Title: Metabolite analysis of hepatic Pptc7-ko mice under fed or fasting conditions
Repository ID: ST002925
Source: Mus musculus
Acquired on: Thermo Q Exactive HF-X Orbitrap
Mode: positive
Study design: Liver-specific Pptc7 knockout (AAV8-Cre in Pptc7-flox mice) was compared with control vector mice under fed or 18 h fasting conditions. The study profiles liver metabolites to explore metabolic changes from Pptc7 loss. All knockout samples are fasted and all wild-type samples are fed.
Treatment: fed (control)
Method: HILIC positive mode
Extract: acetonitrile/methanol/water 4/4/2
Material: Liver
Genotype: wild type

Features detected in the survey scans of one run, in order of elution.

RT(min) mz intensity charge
12.03 141.9128 4.4e5 -
12.03 492.0201 3.9e5 -
12.03 192.9066 3.9e5 -
12.03 220.9015 3.1e5 -
12.03 294.9295 3.0e5 -
12.03 348.8070 2.2e5 -
12.03 506.7830 2.2e5 -
12.04 290.8835 2.6e6 1
12.04 702.4131 1.9e6 1
12.04 372.8293 1.7e6 1
12.04 336.8896 1.4e6 1
12.04 237.8916 1.3e6 -
12.04 238.9134 1.2e6 -
12.04 724.8023 8.9e5 1
12.04 335.8684 6.8e5 1
12.04 470.8064 6.4e5 -
12.04 532.8451 5.9e5 1
12.04 348.0277 5.8e5 -
12.04 334.8734 5.5e5 -
12.04 484.7940 5.5e5 -
12.04 666.7599 4.2e5 -
12.04 122.9247 4.0e5 -
12.04 433.8458 3.9e5 -
12.04 544.7610 3.6e5 1
12.04 486.8376 3.5e5 -
12.04 822.7796 3.5e5 -
12.04 630.8263 3.5e5 -
12.04 472.8039 3.1e5 -
12.04 824.7773 2.9e5 -
12.04 668.7600 2.8e5 -
12.04 530.8273 2.7e5 -
12.04 582.7710 2.7e5 -
12.04 778.7249 2.5e5 -
12.04 582.7169 2.5e5 -
12.04 568.7817 2.4e5 -
12.04 308.8498 2.4e5 -
12.04 446.7836 2.3e5 -
12.04 310.8503 2.3e5 1
12.05 140.9364 8.4e5 -
12.05 112.8961 8.3e5 -
12.05 708.8284 7.8e5 1
12.05 434.8669 4.1e5 -
12.05 531.8246 3.0e5 -
12.05 114.8929 2.7e5 -
12.06 806.8051 3.6e5 -
12.06 90.0555 3.5e5 -
12.06 650.7866 3.3e5 -
12.06 552.8093 3.1e5 -
12.06 239.8897 3.1e5 -
12.06 800.3896 2.4e5 -
12.06 386.8169 2.2e5 -
12.07 610.8515 2.4e6 1
12.07 78.9563 5.6e5 -
12.07 136.8354 4.0e5 -
12.07 808.8044 2.8e5 -
12.07 516.8708 2.6e5 -
12.07 418.8931 2.2e5 -
12.08 356.8554 9.8e5 -
12.08 692.8545 6.9e5 1
12.08 454.8322 5.1e5 -
12.08 137.0443 5.1e5 -
12.08 320.9156 4.3e5 -
12.08 358.8533 3.4e5 -
12.08 790.8309 3.1e5 -
12.08 470.8637 2.7e5 -
12.08 792.8298 2.3e5 -
12.09 274.9096 2.1e6 1
12.09 594.8776 2.0e6 1
12.09 214.0840 1.5e6 1
12.09 250.0510 1.5e6 -
12.09 319.8946 4.1e5 -
12.09 294.8550 2.6e5 -
12.09 774.8573 2.6e5 -
12.09 417.8718 2.6e5 -
12.09 302.9048 2.5e5 -
12.09 634.8125 2.4e5 -
12.10 578.9036 1.6e6 1
12.10 676.8806 6.1e5 1
12.10 176.1282 4.7e5 -
12.10 438.8583 4.6e5 -
12.10 378.0691 4.0e5 -
12.10 536.8353 2.5e5 -
12.10 758.8839 2.3e5 -
12.11 340.8814 1.1e6 1
12.11 196.8779 9.4e5 -
12.12 161.9928 6.7e5 -
12.12 303.9207 3.5e5 -
12.12 221.9177 2.6e5 -
12.13 660.9066 5.6e5 1
12.13 602.8649 3.0e5 -
12.13 520.8616 2.7e5 -
12.14 562.9297 1.8e6 1
12.14 258.9358 1.8e6 1
12.14 158.9220 9.2e5 -
12.14 644.9325 7.8e5 1
12.14 422.8844 5.8e5 -
12.14 726.9359 4.1e5 1
12.14 742.9094 3.3e5 -
12.14 278.8810 3.0e5 -
12.15 546.9557 2.3e6 1
12.15 324.9074 1.6e6 1
12.15 78.9563 1.3e6 -
12.15 628.9587 1.1e6 1
12.15 123.9409 6.6e5 -
12.15 586.8902 3.6e5 -
12.15 504.8875 3.5e5 -
12.15 270.9565 2.4e5 -
12.16 242.9618 2.7e6 1
12.16 180.9039 9.2e5 -
12.16 406.9106 7.6e5 -
12.16 287.9467 5.9e5 -
12.16 107.9671 5.9e5 -
12.16 710.9615 5.8e5 1
12.16 205.9438 4.9e5 -
12.16 488.9136 4.9e5 1
12.16 652.9199 3.9e5 -
12.16 792.9645 3.5e5 1
12.16 362.0950 2.9e5 -
12.16 808.9385 2.8e5 -
12.16 668.8936 2.7e5 -
12.17 280.0920 5.9e5 -
12.18 104.1075 2.5e6 -
12.18 308.9334 2.3e6 -
12.18 694.9878 9.6e5 1
12.18 472.9398 8.6e5 1
12.18 570.9165 4.6e5 -
12.18 266.9230 2.6e5 -
12.19 612.9846 1.7e6 1
12.19 352.0047 1.5e6 1
12.19 390.9364 1.1e6 1
12.19 107.9672 8.1e5 -
12.19 761.0164 8.0e5 1
12.19 636.9460 5.0e5 -
12.19 776.9907 4.5e5 1
12.19 254.9827 4.4e5 -
12.19 843.0195 3.8e5 1
12.19 262.9069 3.6e5 -
12.19 146.9255 2.7e5 -
12.20 679.0138 1.5e6 1
12.20 250.1024 6.7e5 1
12.20 184.0734 3.9e5 -
12.21 168.0995 1.0e6 1
12.21 554.9428 6.7e5 1
12.21 183.9746 4.0e5 -
12.21 784.9781 2.3e5 -
12.22 292.9594 3.0e6 1
12.22 228.0218 1.7e6 -
12.22 374.9625 1.6e6 1
12.22 456.9656 1.2e6 1
12.22 142.9481 1.2e6 -
12.22 164.9300 1.1e6 -
12.22 538.9689 1.1e6 1
12.22 685.4355 9.2e5 1
12.22 620.9720 7.5e5 1
12.22 271.9728 6.6e5 -
12.22 702.9749 3.8e5 -
12.22 718.9488 3.5e5 -
12.22 369.9498 2.6e5 -
12.22 121.9698 2.3e5 -
12.22 270.9775 2.3e5 -
12.23 189.9698 5.6e5 -
12.23 246.9330 4.9e5 -
12.23 250.9489 3.4e5 -
12.23 353.9759 2.7e5 -
12.24 148.9934 4.1e5 -
12.24 344.9844 2.5e5 -
12.26 262.9816 2.8e5 -
12.30 114.0665 4.2e5 -
12.40 389.1320 2.7e5 1
12.45 101.0714 3.4e5 -
12.46 223.0747 4.6e5 1
12.46 136.0619 4.4e5 -
12.47 100.0874 2.2e6 -
12.48 88.0763 1.3e6 1
12.48 74.0971 7.8e5 -
12.48 162.1123 7.1e5 1
12.49 83.0610 1.4e6 -
12.49 255.1008 7.3e5 -
12.49 124.0871 4.5e5 -
12.49 125.9380 3.0e5 -
12.51 86.9092 2.0e6 -
12.51 134.1177 5.8e5 -
12.52 274.2739 4.4e5 -
12.53 104.1075 1.9e6 -
12.53 160.0009 1.2e6 -
12.53 118.1229 3.7e5 -
12.54 160.6309 7.8e5 -
12.54 159.6381 7.5e5 -
12.54 680.4803 2.9e5 1
12.55 222.0050 4.0e5 -
12.55 288.2896 2.7e5 -
12.55 222.0550 2.4e5 -
12.57 161.1303 1.9e6 -
12.57 181.0284 1.7e6 1
12.57 663.4539 1.5e6 1
12.57 101.0602 1.1e6 1
12.57 225.2074 5.0e5 -
12.58 182.1150 7.9e5 -
12.59 111.0920 2.3e5 -
12.61 160.0269 3.4e5 -
12.64 160.2642 1.1e6 1
12.64 114.0665 4.2e5 -
12.64 160.0048 2.5e5 -
12.67 186.0524 2.3e5 -
12.70 120.9665 4.7e5 -
12.70 721.5070 4.6e5 -
12.70 116.1073 3.2e5 -
12.70 241.1295 2.8e5 1
12.70 120.0478 2.5e5 -
12.72 90.0919 3.6e5 -
12.75 130.1592 2.6e5 -
12.78 120.0478 2.8e5 -
12.80 101.0714 4.1e5 -
12.86 455.1628 3.4e5 1
12.87 111.0557 4.5e5 -
12.87 129.1024 3.0e5 -
12.87 107.9672 2.9e5 -
12.90 90.0919 3.6e5 1
12.90 90.0555 3.1e5 -
12.91 230.2479 2.8e5 -
12.91 722.5100 2.2e5 -
12.93 138.0582 1.4e6 -
12.93 164.0083 1.3e6 1
12.93 185.9904 5.1e5 -
12.98 138.0582 1.4e6 -
12.99 106.0867 7.9e5 -
13.02 90.0555 3.0e5 1
13.04 107.9672 2.7e5 -
13.05 112.0873 2.4e6 1
13.05 95.0609 4.4e5 1
13.09 156.0421 8.7e5 1
13.19 425.0445 3.3e5 1
13.24 170.0577 1.2e6 1
13.24 192.0396 2.6e5 -
13.25 72.0815 2.3e5 -
13.31 110.0717 8.4e5 1
13.33 100.0874 2.4e6 -
13.33 74.0607 6.6e5 -
13.39 146.0812 3.3e5 -
13.40 196.0734 2.9e5 1
13.48 90.0555 3.5e5 -
13.55 88.0763 2.9e6 -
13.62 90.0555 3.2e5 -
13.64 157.0801 5.9e5 1
13.73 144.9822 6.4e5 -
13.73 146.9804 3.0e5 -
13.86 108.0560 2.9e5 -
13.90 233.1496 1.3e6 1
13.94 194.0578 7.3e5 1
13.95 104.1075 6.7e5 -
14.00 345.0781 3.1e5 1
14.19 246.1561 3.5e5 1
14.23 105.0428 1.2e6 -
14.27 74.0607 6.2e5 -
14.29 262.0506 2.9e6 1
14.29 389.1213 2.6e6 1
14.29 222.0292 2.5e6 1
14.29 362.0098 1.8e6 1
14.29 449.0882 8.4e5 1
14.29 439.9873 7.5e5 1
14.29 340.0279 6.7e5 1
14.29 300.0061 5.1e5 -
14.29 297.5884 4.9e5 -
14.29 228.0372 4.5e5 -
14.29 124.0871 4.0e5 -
14.29 517.9648 3.9e5 1
14.29 457.9978 3.4e5 1
14.29 185.0706 3.2e5 -
14.29 234.0771 3.1e5 -
14.29 86.0970 3.1e5 -
14.29 291.0328 2.8e5 -
14.29 266.1597 2.8e5 -
14.29 545.0764 2.7e5 1
14.29 427.1061 2.3e5 -
14.29 527.0657 2.2e5 -
14.30 535.9752 4.4e5 1
14.30 613.9525 2.9e5 1
14.31 120.1022 1.5e6 1
14.31 118.0865 1.2e6 1
14.31 104.1074 7.2e5 -
14.31 132.0769 4.8e5 -
14.31 147.0764 2.4e5 -
14.32 204.1231 2.6e5 -
14.33 139.0577 2.7e5 -
14.36 101.0714 3.6e5 -
14.37 104.1074 6.2e5 -
14.47 318.2022 2.3e5 1
14.59 90.0555 2.7e5 -
14.61 106.0867 6.0e5 -
14.64 250.0934 2.4e5 1
14.68 203.1391 5.7e5 1
14.68 298.0968 2.8e5 -
14.73 139.0577 2.3e5 -
14.78 139.0577 2.3e5 -
14.88 375.2237 3.9e5 1
15.05 139.0577 2.4e5 -
15.07 218.1499 1.3e6 1
15.14 232.1404 3.0e5 1
15.17 295.1499 2.4e5 1
15.22 139.0576 2.4e5 -
15.34 484.2765 1.0e6 1
15.34 242.6418 9.8e5 2
15.43 357.1225 1.4e6 1
15.55 177.1233 5.6e5 1
15.69 139.0577 2.8e5 -
15.79 260.1716 2.5e5 1
16.05 90.0919 3.7e5 -
16.18 204.1343 6.3e5 1
16.25 189.1346 2.5e6 1
16.33 188.1393 5.1e5 -
16.48 309.1655 6.3e5 1
16.76 175.1189 1.1e6 1
16.87 174.1237 2.8e5 1
17.24 96.0449 2.6e5 -
17.27 100.0761 3.1e5 -
17.30 129.1024 7.1e5 1
17.30 148.1101 3.4e5 1
17.30 191.0766 3.1e5 1
17.31 102.0918 1.6e6 1
17.32 99.0921 1.5e6 1
17.32 134.1006 1.0e6 1
17.33 70.0658 8.5e5 1
17.33 106.0867 4.1e5 -
17.33 100.0762 3.5e5 1
17.33 85.0766 2.4e5 -
17.79 164.0740 2.4e6 1
17.79 102.0554 1.0e6 1
18.05 130.0864 9.5e5 1
18.05 98.0969 2.3e5 1
18.66 165.0509 1.2e6 -
18.66 123.5945 3.3e5 -
18.67 247.1784 2.5e5 -
18.73 120.0478 1.9e6 -
18.91 205.1547 4.9e5 1
19.32 179.1284 4.3e5 2
19.37 357.2496 5.2e5 1
19.37 144.1020 4.2e5 1
19.38 161.1285 1.2e6 1
19.43 72.0815 2.5e5 -
19.64 139.0614 2.5e5 -
19.66 140.0549 2.6e5 -
20.00 175.1441 7.1e5 1
20.15 216.0354 3.8e5 -
20.21 139.0577 3.9e5 -
20.27 136.9402 2.5e5 -
20.46 140.0018 2.2e5 -
20.58 268.9984 1.3e6 -
20.58 140.0682 8.0e5 -
20.58 202.9693 7.0e5 1
20.58 284.9723 5.4e5 1
20.58 351.0014 3.6e5 1
20.58 156.0421 3.4e5 -
20.63 120.9665 4.3e5 -
20.76 352.9090 5.5e5 1
20.76 274.9316 5.0e5 -
20.76 430.8864 4.7e5 1
20.76 508.8640 2.6e5 1
20.79 104.1075 1.5e6 1
20.79 136.0483 4.3e5 -
20.79 126.0552 2.7e5 1
20.80 90.0919 7.2e5 1
20.80 268.1039 3.7e5 1
20.85 74.0971 1.3e6 -
20.90 301.1410 6.3e5 1
20.91 279.1591 2.2e5 1
20.96 310.2352 3.8e5 1
20.97 298.1873 2.8e5 1
21.03 413.2661 3.0e5 1
21.17 96.0449 3.8e5 -
21.17 128.9536 3.0e5 -
21.18 106.0867 3.2e5 -
21.18 100.0874 3.1e5 -
21.18 72.0815 2.7e5 -
21.19 288.2896 1.3e6 1
21.19 316.3209 4.4e5 1
21.19 302.3052 4.1e5 1
21.19 212.0198 2.4e5 -
21.20 332.3310 1.5e6 -
21.20 274.2739 1.1e6 1
21.20 139.0576 2.2e5 -
21.21 173.0785 3.6e5 -
21.23 701.4094 1.1e6 -
21.23 726.4620 8.9e5 1
21.23 750.5221 6.1e5 1
21.23 256.2998 4.8e5 1
21.23 244.2635 4.4e5 1
21.23 333.3344 3.9e5 -
21.23 313.2847 3.2e5 -
21.23 116.1073 3.1e5 -
21.23 258.2791 3.0e5 1
21.23 120.0810 3.0e5 -
21.23 694.4957 2.2e5 1
21.25 722.5097 7.8e5 1
21.25 230.2478 6.9e5 1
21.27 130.1591 3.7e5 -
21.28 721.5068 1.6e6 -
21.28 681.4836 1.5e6 1
21.28 702.4129 5.0e5 -
21.28 139.0577 2.3e5 -
21.31 120.0810 3.3e5 -
